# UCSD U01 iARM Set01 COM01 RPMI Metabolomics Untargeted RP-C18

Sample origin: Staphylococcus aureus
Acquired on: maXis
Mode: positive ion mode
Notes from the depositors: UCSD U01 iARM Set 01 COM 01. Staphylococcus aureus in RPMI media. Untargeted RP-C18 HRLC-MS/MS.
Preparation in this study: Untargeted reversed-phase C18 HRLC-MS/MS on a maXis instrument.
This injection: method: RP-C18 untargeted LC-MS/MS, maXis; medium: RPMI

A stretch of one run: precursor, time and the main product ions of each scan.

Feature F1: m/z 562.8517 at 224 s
[70.0755,33]
[72.0911,23]
[120.0919,39]
[171.1624,87]
[195.1268,23]
[199.1221,69]
[199.1586,28]
[217.1485,40]
[227.1178,77]
[229.1337,36]
[245.1441,60]
[292.1840,20]
[326.1907,22]
[342.2015,84]
[344.2021,87]
[358.2332,28]
[427.2943,40]
[455.2906,100]
[456.2937,30]
[472.3178,54]
[486.2975,24]
[555.3589,33]

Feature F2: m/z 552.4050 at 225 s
[70.0755,12]
[86.1072,7]
[136.0882,6]
[155.0939,4]
[183.1630,39]
[184.1670,4]
[211.1591,54]
[212.1614,7]
[217.1483,3]
[229.1700,100]
[230.1289,11]
[230.1737,14]
[244.1459,4]
[245.1426,4]
[282.1051,5]
[310.1012,3]
[324.2488,10]
[337.2444,6]
[342.2595,5]
[365.2394,3]
[439.3161,5]
[552.4050,13]

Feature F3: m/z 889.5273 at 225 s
[155.0939,3]
[217.1483,9]
[229.1701,25]
[230.1733,3]
[235.1600,4]
[245.1441,11]
[263.1559,9]
[286.1940,10]
[360.2133,9]
[383.2510,100]
[384.2542,22]
[385.2570,3]
[399.2248,6]
[479.2915,2]
[507.2869,4]
[530.3262,5]
[627.3832,41]
[628.3865,17]
[629.3882,3]
[661.3694,3]
[790.4554,4]
[889.5281,32]

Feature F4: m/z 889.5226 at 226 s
[155.0934,3]
[217.1474,8]
[229.1687,23]
[230.1721,3]
[235.1585,4]
[245.1429,10]
[263.1544,9]
[286.1921,10]
[360.2112,9]
[383.2489,100]
[384.2518,23]
[385.2548,3]
[399.2234,6]
[507.2851,4]
[530.3224,6]
[604.3413,2]
[627.3799,41]
[628.3832,17]
[629.3848,3]
[661.3646,3]
[790.4512,4]
[889.5234,32]

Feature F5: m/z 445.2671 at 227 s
[70.0751,13]
[72.0914,5]
[120.0916,7]
[127.0971,14]
[136.0866,100]
[137.0899,11]
[155.0926,32]
[183.1629,5]
[217.1468,44]
[218.1504,6]
[229.1690,61]
[230.1724,9]
[235.1586,21]
[236.1609,5]
[245.1432,30]
[263.1536,8]
[286.1920,21]
[302.1664,7]
[337.2433,5]
[383.2484,22]
[384.2507,5]
[399.2231,14]

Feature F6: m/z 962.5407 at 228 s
[217.1474,16]
[227.1162,30]
[245.1433,21]
[268.1803,16]
[326.1884,56]
[327.1909,10]
[387.2592,8]
[415.2552,9]
[471.2469,22]
[473.2614,14]
[548.2974,100]
[549.3009,30]
[570.3194,25]
[571.3227,8]
[641.3587,10]
[740.4319,28]
[741.4352,12]
[792.4292,79]
[793.4323,36]
[794.4341,9]
[887.5048,10]
[962.5428,84]

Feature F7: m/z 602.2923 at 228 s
[70.0752,20]
[110.0809,6]
[116.0803,21]
[120.0921,5]
[167.0926,13]
[183.1618,8]
[217.1472,100]
[218.1498,17]
[229.1687,11]
[243.0947,8]
[244.1429,4]
[245.1432,40]
[246.1468,7]
[257.1101,6]
[263.1539,15]
[337.2418,4]
[340.1510,37]
[341.1545,7]
[360.2099,18]
[361.2130,5]
[363.1961,4]
[459.2289,8]

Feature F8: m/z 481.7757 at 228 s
[70.0748,12]
[72.0911,5]
[120.0911,100]
[121.0944,13]
[143.1301,8]
[169.1091,6]
[171.1261,7]
[199.1208,19]
[217.1465,32]
[218.1504,7]
[223.1212,18]
[227.1160,46]
[228.1191,6]
[229.1688,6]
[245.1436,26]
[268.1808,8]
[298.1928,5]
[326.1883,21]
[327.1920,5]
[374.1893,5]
[443.2532,4]
[471.2483,14]

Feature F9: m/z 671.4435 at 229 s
[70.0756,8]
[86.1064,4]
[120.0901,6]
[183.1614,7]
[195.1260,4]
[199.1574,5]
[211.1577,5]
[212.1164,5]
[217.1464,13]
[229.1685,14]
[230.1277,6]
[244.1431,8]
[245.1428,15]
[279.1860,7]
[342.2009,7]
[344.2001,4]
[360.2097,8]
[376.2438,18]
[377.2450,5]
[473.2993,100]
[474.3017,32]
[475.3041,4]

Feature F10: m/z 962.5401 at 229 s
[217.1464,21]
[227.1161,34]
[245.1421,22]
[268.1803,18]
[326.1880,61]
[327.1912,11]
[387.2592,9]
[415.2539,10]
[471.2453,24]
[473.2609,17]
[548.2968,100]
[549.2994,28]
[570.3170,26]
[641.3580,10]
[717.3922,9]
[740.4301,25]
[741.4341,11]
[792.4272,77]
[793.4306,36]
[794.4318,9]
[887.5059,11]
[962.5400,72]

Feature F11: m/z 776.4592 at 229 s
[70.0752,6]
[197.1415,10]
[229.1685,6]
[230.1268,20]
[245.1277,100]
[246.1308,11]
[296.2129,15]
[331.1776,13]
[342.1996,10]
[355.1794,7]
[395.2858,8]
[397.2642,6]
[455.2856,12]
[472.3135,5]
[583.3510,32]
[584.3530,12]
[608.3671,6]
[626.3770,10]
[707.4402,10]
[708.4389,6]
[725.4517,22]
[726.4549,9]

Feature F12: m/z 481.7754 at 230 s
[70.0755,15]
[72.0901,9]
[86.1061,6]
[110.0808,15]
[120.0912,100]
[121.0920,6]
[143.1286,6]
[199.1199,16]
[211.1574,6]
[217.1479,26]
[223.1221,20]
[223.1674,8]
[227.1162,48]
[228.1201,6]
[229.1683,21]
[244.1429,7]
[245.1416,25]
[246.1485,7]
[251.1656,10]
[298.1927,8]
[326.1882,19]
[471.2491,10]

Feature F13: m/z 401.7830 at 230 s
[70.0743,24]
[86.1062,11]
[110.0814,62]
[116.0796,14]
[138.0755,8]
[166.0726,49]
[178.1452,17]
[183.1606,13]
[197.1404,13]
[211.1576,11]
[223.1704,36]
[229.1685,32]
[233.1528,11]
[234.1381,18]
[243.1476,30]
[251.1651,100]
[252.1698,13]
[261.1489,15]
[279.1577,8]
[362.1987,8]
[364.2536,38]
[376.2157,23]

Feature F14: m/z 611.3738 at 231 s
[70.0745,11]
[86.1063,8]
[120.0907,8]
[169.1447,15]
[197.1406,29]
[201.1360,10]
[212.1164,5]
[217.1461,7]
[245.1273,100]
[246.1303,13]
[296.2122,28]
[297.2135,6]
[342.1979,20]
[355.1783,6]
[395.2839,14]
[427.2923,8]
[455.2859,16]
[456.2894,6]
[472.3130,6]
[492.3412,8]
[583.3481,21]
[584.3510,8]

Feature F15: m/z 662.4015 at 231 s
[70.0746,9]
[86.1060,6]
[120.0906,5]
[197.1403,7]
[199.1198,7]
[229.1675,8]
[244.1431,5]
[245.1272,100]
[246.1304,14]
[296.2124,8]
[297.2034,6]
[298.1917,21]
[342.1975,15]
[355.1792,5]
[397.2632,24]
[398.2673,5]
[455.2855,12]
[496.3354,23]
[497.3379,7]
[583.3495,22]
[584.3508,8]
[593.3910,6]

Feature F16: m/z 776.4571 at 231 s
[70.0745,9]
[197.1401,12]
[229.1674,13]
[230.1263,24]
[244.1430,8]
[245.1268,100]
[246.1302,12]
[296.2128,13]
[331.1783,14]
[342.1976,11]
[355.1790,7]
[395.2838,7]
[397.2635,7]
[455.2854,10]
[472.3110,7]
[555.3524,6]
[583.3489,32]
[584.3511,13]
[626.3790,10]
[707.4387,8]
[725.4495,19]
[726.4529,8]

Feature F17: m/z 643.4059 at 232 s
[70.0747,34]
[120.0909,18]
[127.0967,28]
[136.0858,19]
[155.0926,57]
[178.1448,35]
[183.1608,100]
[206.1414,30]
[211.1564,78]
[217.1465,27]
[229.1670,82]
[244.1426,19]
[245.1375,39]
[266.1287,21]
[284.1541,22]
[291.2332,24]
[302.1645,19]
[319.2289,38]
[342.2557,96]
[343.2581,21]
[351.2195,29]
[583.3482,32]

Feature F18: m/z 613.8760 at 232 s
[70.0747,14]
[86.1058,7]
[120.0909,9]
[169.1448,16]
[195.1246,6]
[197.1406,31]
[201.1355,6]
[217.1460,7]
[229.1665,6]
[245.1272,100]
[246.1309,12]
[296.2122,31]
[342.1972,19]
[355.1789,6]
[395.2831,14]
[427.2901,9]
[455.2870,17]
[456.2896,6]
[472.3125,7]
[492.3390,8]
[583.3489,21]
[584.3515,8]

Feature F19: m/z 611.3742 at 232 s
[70.0747,17]
[86.1060,9]
[120.0903,11]
[169.1450,15]
[195.1261,6]
[197.1406,30]
[201.1357,6]
[209.1051,6]
[217.1467,6]
[229.1681,6]
[245.1270,100]
[246.1308,14]
[296.2119,27]
[342.1980,19]
[355.1769,6]
[395.2845,13]
[427.2899,8]
[455.2844,15]
[472.3132,6]
[492.3410,8]
[583.3498,20]
[584.3511,8]

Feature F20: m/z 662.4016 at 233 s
[70.0748,15]
[86.1056,9]
[147.0862,7]
[169.1449,8]
[183.1601,8]
[197.1405,9]
[199.1205,9]
[211.1574,8]
[217.1478,9]
[227.1154,9]
[229.1679,23]
[244.1429,30]
[245.1272,100]
[246.1295,12]
[296.2132,8]
[298.1919,22]
[342.1976,15]
[397.2619,19]
[455.2845,12]
[496.3344,20]
[497.3363,8]
[583.3485,19]

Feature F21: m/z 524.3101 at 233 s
[70.0751,34]
[86.1062,22]
[110.0809,48]
[116.0808,23]
[136.0855,15]
[155.0724,21]
[169.0878,30]
[181.1094,34]
[183.1605,36]
[211.1582,20]
[215.1524,71]
[225.1509,40]
[229.1678,100]
[245.1354,19]
[251.1617,18]
[266.1437,25]
[282.1748,43]
[310.1709,80]
[311.1764,18]
[395.2483,46]
[411.2214,47]
[524.3152,15]

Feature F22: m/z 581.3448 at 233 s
[70.0751,29]
[86.1064,18]
[110.0812,17]
[116.0806,30]
[120.0908,15]
[136.0850,12]
[182.0577,12]
[183.1613,35]
[197.1393,9]
[211.1572,31]
[215.1535,13]
[217.1460,13]
[223.1675,12]
[226.1298,13]
[229.1683,100]
[230.1280,10]
[230.1705,15]
[244.1424,16]
[245.1306,14]
[251.1647,13]
[326.2213,13]
[468.2643,10]

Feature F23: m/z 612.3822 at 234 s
[70.0746,19]
[120.0907,19]
[171.1606,69]
[197.1405,18]
[199.1200,33]
[199.1565,100]
[200.1590,13]
[217.1464,15]
[227.1162,51]
[229.1310,22]
[245.1313,43]
[298.2294,14]
[342.1980,44]
[344.1992,79]
[358.2300,15]
[427.2909,19]
[455.2860,41]
[456.2897,14]
[472.3130,17]
[555.3541,16]
[583.3500,70]
[584.3525,26]

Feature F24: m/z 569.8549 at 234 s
[70.0747,33]
[72.0903,18]
[86.1059,24]
[120.0911,26]
[171.1606,29]
[183.1611,16]
[185.1768,39]
[195.1250,15]
[199.1194,25]
[213.1723,35]
[217.1461,34]
[227.1162,30]
[229.1673,50]
[245.1292,100]
[342.1983,61]
[358.2192,28]
[427.2903,23]
[455.2874,54]
[456.2883,16]
[472.3118,26]
[486.2931,15]
[555.3495,16]

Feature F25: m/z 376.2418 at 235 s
[70.0753,6]
[72.0924,3]
[91.0633,3]
[106.0748,25]
[107.0702,3]
[110.0841,4]
[116.0818,4]
[117.0816,3]
[118.0748,19]
[120.0910,3]
[130.0748,6]
[132.0913,4]
[167.0945,5]
[174.1395,100]
[175.1425,13]
[217.1452,16]
[218.1491,3]
[231.1611,27]
[244.1779,4]
[259.1582,8]
[263.1528,48]
[264.1558,8]

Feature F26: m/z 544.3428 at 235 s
[70.0749,49]
[86.1059,26]
[110.0810,69]
[116.0805,74]
[120.0910,19]
[127.0967,78]
[155.0931,100]
[183.1602,55]
[211.1579,37]
[217.1477,22]
[223.1674,16]
[229.1675,66]
[245.1408,15]
[251.1651,34]
[279.1591,29]
[284.1563,12]
[287.1577,13]
[302.1662,13]
[348.2193,48]
[392.2487,24]
[461.3065,29]
[462.3071,14]

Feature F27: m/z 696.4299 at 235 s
[70.0750,25]
[86.1059,16]
[147.0879,26]
[169.1446,21]
[183.1616,14]
[197.1420,19]
[199.1201,15]
[211.1555,14]
[215.1524,13]
[217.1453,19]
[226.1309,22]
[227.1157,32]
[229.1307,14]
[229.1676,54]
[230.1290,21]
[244.1429,100]
[245.1322,30]
[325.2037,15]
[326.2204,15]
[344.1992,51]
[396.2423,13]
[422.2073,19]

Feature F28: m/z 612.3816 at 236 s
[70.0751,18]
[120.0908,18]
[171.1605,76]
[197.1408,13]
[199.1203,40]
[199.1564,100]
[217.1469,17]
[227.1151,49]
[229.1318,25]
[245.1388,33]
[342.1976,43]
[344.1991,80]
[345.2025,13]
[358.2303,16]
[427.2899,20]
[455.2863,41]
[456.2890,13]
[472.3117,19]
[486.2928,13]
[555.3536,14]
[583.3492,65]
[584.3512,24]

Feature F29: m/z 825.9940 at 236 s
[197.1404,12]
[199.1199,16]
[227.1157,33]
[229.1310,12]
[230.1268,27]
[244.1431,11]
[296.2122,23]
[331.1774,20]
[342.1982,11]
[344.1986,100]
[345.2014,20]
[395.2832,14]
[455.2849,16]
[496.3349,9]
[583.3494,50]
[584.3521,18]
[608.3661,9]
[626.3779,18]
[707.4384,20]
[708.4373,10]
[725.4501,44]
[726.4528,19]

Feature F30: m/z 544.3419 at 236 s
[70.0746,36]
[86.1057,19]
[110.0803,35]
[116.0814,60]
[120.0907,35]
[127.0968,34]
[136.0870,12]
[141.0764,9]
[155.0927,69]
[183.1618,37]
[211.1212,10]
[211.1556,27]
[217.1478,22]
[223.1648,12]
[229.1677,100]
[245.1432,12]
[251.1620,14]
[279.1607,16]
[302.1657,11]
[348.2210,19]
[392.2482,20]
[461.3087,18]

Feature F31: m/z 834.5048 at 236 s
[197.1408,13]
[199.1199,14]
[227.1156,31]
[229.1305,12]
[229.1686,9]
[230.1268,33]
[244.1427,24]
[245.1352,10]
[296.2126,20]
[331.1772,24]
[342.1977,10]
[344.1984,100]
[345.2022,19]
[395.2836,14]
[455.2841,13]
[496.3351,9]
[583.3494,41]
[584.3536,16]
[626.3767,18]
[707.4386,17]
[725.4493,47]
[726.4528,18]

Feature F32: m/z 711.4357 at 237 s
[70.0746,9]
[197.1402,8]
[199.1197,36]
[227.1154,50]
[229.1312,22]
[245.1293,12]
[247.1426,11]
[296.2119,9]
[297.2040,8]
[298.1911,31]
[326.1870,8]
[342.1979,17]
[344.1983,100]
[345.2007,20]
[397.2630,37]
[398.2661,8]
[455.2851,20]
[468.3386,8]
[496.3346,35]
[497.3374,10]
[583.3486,35]
[584.3517,14]

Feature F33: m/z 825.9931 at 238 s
[197.1406,13]
[199.1198,18]
[227.1154,36]
[229.1307,13]
[229.1680,10]
[230.1266,27]
[244.1424,15]
[245.1378,9]
[296.2114,23]
[331.1774,20]
[342.1986,13]
[344.1982,100]
[345.2015,19]
[395.2836,11]
[397.2632,10]
[455.2857,16]
[583.3494,48]
[584.3505,18]
[626.3792,18]
[707.4385,18]
[725.4490,40]
[726.4523,18]

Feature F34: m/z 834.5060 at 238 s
[197.1396,13]
[199.1196,15]
[227.1152,31]
[229.1324,11]
[229.1676,24]
[230.1267,33]
[244.1425,31]
[245.1287,34]
[296.2117,19]
[326.1871,11]
[326.2231,12]
[331.1771,20]
[344.1986,100]
[345.2015,18]
[395.2822,12]
[455.2853,14]
[583.3478,50]
[584.3514,15]
[626.3780,15]
[707.4396,16]
[725.4498,40]
[726.4520,17]

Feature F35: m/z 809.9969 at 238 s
[70.0747,4]
[183.1606,4]
[186.1361,4]
[195.1240,4]
[200.1519,7]
[211.1562,3]
[215.1504,5]
[227.1147,4]
[228.1482,4]
[229.1682,12]
[230.1270,4]
[244.1421,4]
[263.1528,42]
[264.1559,8]
[308.2127,4]
[326.2210,4]
[344.1981,5]
[360.2087,100]
[361.2119,27]
[362.2164,4]
[409.2635,4]
[638.3777,8]

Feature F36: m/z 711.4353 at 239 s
[70.0748,12]
[86.1061,11]
[197.1408,9]
[199.1196,42]
[227.1154,50]
[229.1309,22]
[229.1679,12]
[245.1307,14]
[247.1425,10]
[296.2113,11]
[298.1912,30]
[342.1974,17]
[344.1983,100]
[345.2021,20]
[397.2630,39]
[398.2654,8]
[455.2846,17]
[472.3107,8]
[496.3346,33]
[497.3372,10]
[583.3479,32]
[584.3521,13]

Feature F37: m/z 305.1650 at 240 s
[118.0761,5]
[130.0753,63]
[131.0779,6]
[132.0544,100]
[133.0577,6]
[146.0708,17]
[156.0563,8]
[157.0872,46]
[158.0705,96]
[159.0750,6]
[159.1022,5]
[172.1219,9]
[173.0822,18]
[174.0666,21]
[175.0976,25]
[186.1405,15]
[198.1386,6]
[201.0785,6]
[202.0615,10]
[203.0911,7]
[219.0893,51]
[243.1625,15]

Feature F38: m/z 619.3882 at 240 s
[86.1060,8]
[120.0914,9]
[185.1761,14]
[199.1214,13]
[213.1726,20]
[227.1167,18]
[229.1676,18]
[245.1396,10]
[331.9699,9]
[342.1989,10]
[344.1990,25]
[393.9880,21]
[413.9951,14]
[415.9914,14]
[455.2852,12]
[456.0069,17]
[476.0151,22]
[478.0107,40]
[540.0284,100]
[558.0406,30]
[583.3488,22]
[584.3511,10]

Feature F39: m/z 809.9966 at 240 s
[70.0755,4]
[116.0797,4]
[183.1603,4]
[186.1363,9]
[197.1402,4]
[200.1505,5]
[211.1562,7]
[215.1494,4]
[229.1672,14]
[244.1418,5]
[245.1288,5]
[263.1534,39]
[264.1571,6]
[284.1386,5]
[308.2106,4]
[326.2220,4]
[344.1986,6]
[360.2090,100]
[361.2125,21]
[638.3755,8]
[700.9219,5]
[701.4239,4]

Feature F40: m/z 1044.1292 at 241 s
[245.1267,100]
[246.1297,12]
[308.2127,4]
[342.1982,9]
[355.1783,7]
[356.1641,4]
[373.1897,7]
[455.2855,10]
[472.3126,6]
[486.2886,3]
[555.3536,4]
[583.3491,37]
[584.3521,13]
[638.3776,7]
[682.4214,4]
[827.4642,44]
[828.4671,20]
[829.4684,5]
[865.5146,6]
[933.5790,3]
[1032.6521,9]
[1033.6533,5]

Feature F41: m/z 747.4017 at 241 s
[70.0750,8]
[86.1055,8]
[116.0803,7]
[136.0861,4]
[211.1569,3]
[229.1681,4]
[233.1417,100]
[234.1450,14]
[245.1277,4]
[261.1372,49]
[262.1403,8]
[279.1487,10]
[344.2066,3]
[372.2104,11]
[376.2049,38]
[377.2076,9]
[441.2697,4]
[469.2656,18]
[470.2687,6]
[604.3389,7]
[605.3420,3]
[632.3352,5]

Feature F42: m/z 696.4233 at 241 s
[70.0749,13]
[86.1058,10]
[120.0911,9]
[155.1287,7]
[183.1245,8]
[195.1241,7]
[200.1516,43]
[217.1463,10]
[228.1470,14]
[229.1666,11]
[245.1271,100]
[246.1306,13]
[308.2133,8]
[342.1972,21]
[409.2639,8]
[427.2898,8]
[455.2859,20]
[472.3123,8]
[583.3488,32]
[584.3520,13]
[620.3652,7]
[638.3777,16]

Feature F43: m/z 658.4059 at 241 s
[70.0748,21]
[120.0911,19]
[169.1455,14]
[183.1596,10]
[195.1247,11]
[197.1403,15]
[199.1194,13]
[217.1459,17]
[227.1161,18]
[229.1311,10]
[229.1685,16]
[245.1277,100]
[246.1319,11]
[296.2120,16]
[342.1988,35]
[344.1982,23]
[358.2277,11]
[427.2896,15]
[455.2852,22]
[555.3529,11]
[583.3491,34]
[584.3503,13]

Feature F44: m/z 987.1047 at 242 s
[229.1677,10]
[245.1267,100]
[246.1307,12]
[342.1977,12]
[355.1783,7]
[356.1658,5]
[373.1898,7]
[427.2895,3]
[439.3104,4]
[455.2857,12]
[456.2886,3]
[472.3123,7]
[486.2894,4]
[549.2903,6]
[555.3514,4]
[583.3488,39]
[584.3528,12]
[751.4658,7]
[759.4350,3]
[827.4634,27]
[828.4667,12]
[829.4711,4]

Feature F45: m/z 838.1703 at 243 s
[70.0747,5]
[197.1407,6]
[226.1315,7]
[245.1269,100]
[246.1298,12]
[296.2108,5]
[340.1780,14]
[342.1980,13]
[344.1986,6]
[425.2705,5]
[453.2661,15]
[455.2853,13]
[472.3132,6]
[555.3528,7]
[583.3480,34]
[584.3510,13]
[635.3769,5]
[638.3785,12]
[653.3887,17]
[654.3908,6]
[827.4628,18]
[828.4691,8]

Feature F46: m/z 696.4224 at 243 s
[70.0751,10]
[86.1058,9]
[120.0904,12]
[155.1277,8]
[197.1398,8]
[200.1512,43]
[217.1464,12]
[228.1460,11]
[229.1665,19]
[245.1270,100]
[246.1285,12]
[308.2115,9]
[342.1974,24]
[409.2651,9]
[427.2912,10]
[455.2860,24]
[472.3100,12]
[537.3251,9]
[583.3495,32]
[584.3510,13]
[620.3639,8]
[638.3757,15]

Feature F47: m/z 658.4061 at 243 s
[70.0745,19]
[120.0912,13]
[169.1436,7]
[183.1609,13]
[195.1239,9]
[197.1399,15]
[211.1548,14]
[217.1467,14]
[227.1159,12]
[229.1695,17]
[245.1278,100]
[246.1310,14]
[296.2115,14]
[342.1979,25]
[344.1966,15]
[427.2880,11]
[455.2848,21]
[472.3130,11]
[537.3268,7]
[583.3487,30]
[584.3517,9]
[638.3752,7]

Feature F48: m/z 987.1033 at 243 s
[229.1672,6]
[244.1430,3]
[245.1266,100]
[246.1301,11]
[314.2000,3]
[342.1972,10]
[344.1993,5]
[355.1790,7]
[356.1641,4]
[373.1903,6]
[455.2860,11]
[472.3109,6]
[486.2872,3]
[555.3536,4]
[583.3484,33]
[584.3508,13]
[585.3551,4]
[638.3789,3]
[751.4678,6]
[827.4637,24]
[828.4680,12]
[829.4682,3]

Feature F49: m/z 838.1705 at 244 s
[70.0753,7]
[197.1408,8]
[226.1306,7]
[229.1676,13]
[230.1262,8]
[244.1432,8]
[245.1265,100]
[246.1312,10]
[340.1790,13]
[342.1983,12]
[344.1979,12]
[453.2649,13]
[455.2856,14]
[472.3115,9]
[583.3485,33]
[584.3532,12]
[638.3758,9]
[653.3912,12]
[821.4546,12]
[822.4556,7]
[827.4617,15]
[828.4625,7]

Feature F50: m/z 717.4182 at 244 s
[70.0751,10]
[140.1538,12]
[169.1446,22]
[197.1392,11]
[215.1503,13]
[227.1156,11]
[229.1671,34]
[244.1428,100]
[245.1273,62]
[253.2404,39]
[281.2366,61]
[342.1982,11]
[344.2019,10]
[378.2936,20]
[381.2320,12]
[409.2267,32]
[440.2722,23]
[455.2852,13]
[477.3650,27]
[508.3017,13]
[583.3483,27]
[584.3521,12]

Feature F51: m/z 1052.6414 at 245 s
[229.1672,9]
[230.1267,7]
[245.1268,100]
[246.1299,13]
[342.1984,13]
[344.1985,11]
[355.1790,9]
[356.1652,4]
[373.1904,10]
[455.2849,15]
[472.3120,4]
[583.3494,56]
[584.3522,17]
[585.3555,5]
[638.3798,6]
[827.4636,56]
[828.4650,21]
[829.4681,6]
[926.5372,7]
[941.0483,5]
[941.5493,5]
[1032.6492,7]

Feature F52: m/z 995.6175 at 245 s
[70.0743,4]
[211.1561,4]
[229.1682,9]
[244.1415,5]
[245.1267,100]
[246.1298,11]
[342.1974,9]
[344.1992,8]
[355.1783,6]
[373.1874,6]
[455.2869,11]
[472.3121,4]
[583.3481,34]
[584.3498,11]
[638.3819,4]
[751.4644,6]
[827.4628,25]
[828.4665,11]
[829.4739,4]
[926.5341,5]
[991.5857,5]
[992.5918,8]

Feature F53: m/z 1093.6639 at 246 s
[199.1196,7]
[227.1155,20]
[229.1314,6]
[247.1421,5]
[342.1973,7]
[344.1981,100]
[345.2013,18]
[454.2499,6]
[455.2846,8]
[472.2610,9]
[472.3118,4]
[583.3486,30]
[584.3512,10]
[585.3524,4]
[638.3770,8]
[865.5120,7]
[926.5356,48]
[927.5397,23]
[928.5417,7]
[1025.6079,4]
[1032.6495,10]
[1033.6527,5]

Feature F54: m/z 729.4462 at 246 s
[70.0747,21]
[86.1050,15]
[120.0905,15]
[155.1286,17]
[183.1251,18]
[199.1195,31]
[200.1516,91]
[217.1460,18]
[227.1154,57]
[228.1463,32]
[229.1318,27]
[229.1665,20]
[245.1372,31]
[342.1983,43]
[344.1985,100]
[345.2015,17]
[427.2894,18]
[455.2853,38]
[472.3138,21]
[583.3497,81]
[584.3516,27]
[638.3774,40]

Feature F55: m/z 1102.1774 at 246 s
[199.1192,5]
[227.1153,17]
[229.1306,5]
[245.1272,6]
[247.1424,4]
[342.1969,6]
[344.1983,100]
[345.2018,16]
[454.2489,5]
[455.2851,7]
[472.2609,10]
[583.3491,27]
[584.3500,9]
[638.3772,6]
[865.5121,7]
[926.5363,46]
[927.5396,22]
[928.5410,7]
[990.5887,5]
[991.0865,5]
[1032.6490,7]
[1033.6510,4]

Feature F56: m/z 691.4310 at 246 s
[70.0745,30]
[120.0906,20]
[138.1389,24]
[195.1247,20]
[199.1207,34]
[211.1554,28]
[217.1447,35]
[227.1146,56]
[229.1328,26]
[229.1668,48]
[244.1427,27]
[245.1389,40]
[285.2121,22]
[341.1969,32]
[342.1988,84]
[344.1988,100]
[427.2892,20]
[455.2844,48]
[472.3144,21]
[583.3503,95]
[584.3516,30]
[638.3811,27]

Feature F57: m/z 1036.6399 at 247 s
[199.1192,7]
[227.1154,20]
[229.1309,5]
[245.1282,3]
[247.1438,5]
[326.1871,3]
[342.1980,7]
[344.1982,100]
[345.2011,18]
[454.2508,5]
[455.2856,9]
[472.2624,7]
[472.3145,3]
[583.3501,30]
[584.3521,9]
[585.3505,3]
[638.3796,4]
[751.4669,6]
[752.4707,3]
[926.5363,27]
[927.5394,14]
[928.5432,5]

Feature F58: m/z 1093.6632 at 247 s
[199.1198,7]
[227.1150,20]
[229.1313,6]
[247.1421,5]
[326.1871,4]
[342.1972,7]
[344.1979,100]
[345.2009,18]
[454.2485,5]
[455.2838,8]
[472.2610,9]
[472.3123,4]
[583.3480,29]
[584.3503,9]
[585.3522,4]
[638.3780,8]
[865.5126,6]
[926.5351,44]
[927.5384,21]
[928.5409,6]
[1032.6505,10]
[1033.6545,5]

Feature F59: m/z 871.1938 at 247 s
[197.1394,8]
[199.1199,16]
[226.1320,10]
[227.1151,33]
[229.1309,11]
[247.1425,8]
[296.2107,9]
[340.1784,21]
[342.1974,15]
[344.1976,100]
[345.2009,18]
[427.2898,8]
[453.2660,23]
[454.2623,8]
[455.2839,18]
[472.3120,10]
[583.3484,49]
[584.3514,17]
[635.3767,8]
[638.3770,15]
[653.3892,29]
[654.3931,12]

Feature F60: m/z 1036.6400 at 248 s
[199.1192,7]
[227.1152,19]
[229.1302,6]
[229.1661,3]
[245.1286,3]
[247.1424,6]
[326.1868,4]
[342.1974,7]
[344.1978,100]
[345.2009,16]
[346.2028,3]
[454.2487,5]
[455.2848,9]
[472.2605,7]
[472.3086,5]
[583.3478,26]
[584.3521,10]
[638.3765,4]
[751.4656,7]
[926.5357,29]
[927.5390,14]
[928.5419,4]

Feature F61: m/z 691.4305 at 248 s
[70.0747,33]
[120.0906,26]
[183.1611,27]
[197.1404,20]
[199.1203,37]
[211.1571,30]
[217.1458,27]
[227.1141,44]
[229.1312,23]
[229.1673,70]
[245.1372,49]
[342.1987,45]
[344.1991,100]
[345.2001,21]
[358.2278,17]
[409.2648,17]
[427.2886,21]
[455.2845,43]
[472.3130,19]
[486.2907,17]
[583.3472,70]
[584.3525,30]

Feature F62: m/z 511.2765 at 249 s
[70.0742,4]
[130.0754,12]
[227.1304,100]
[228.1340,19]
[229.1674,11]
[245.1283,3]
[255.1264,97]
[256.1294,17]
[283.1225,18]
[284.1262,5]

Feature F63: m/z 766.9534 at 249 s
[169.1446,36]
[199.1195,19]
[227.1157,31]
[229.1314,13]
[292.1446,13]
[296.2113,11]
[310.1546,36]
[342.1969,20]
[344.1980,86]
[345.2009,18]
[381.2310,48]
[382.2339,13]
[409.2265,100]
[410.2303,23]
[455.2862,25]
[480.3017,25]
[508.2980,81]
[509.3013,25]
[555.3550,11]
[583.3480,70]
[584.3503,26]
[607.3704,22]
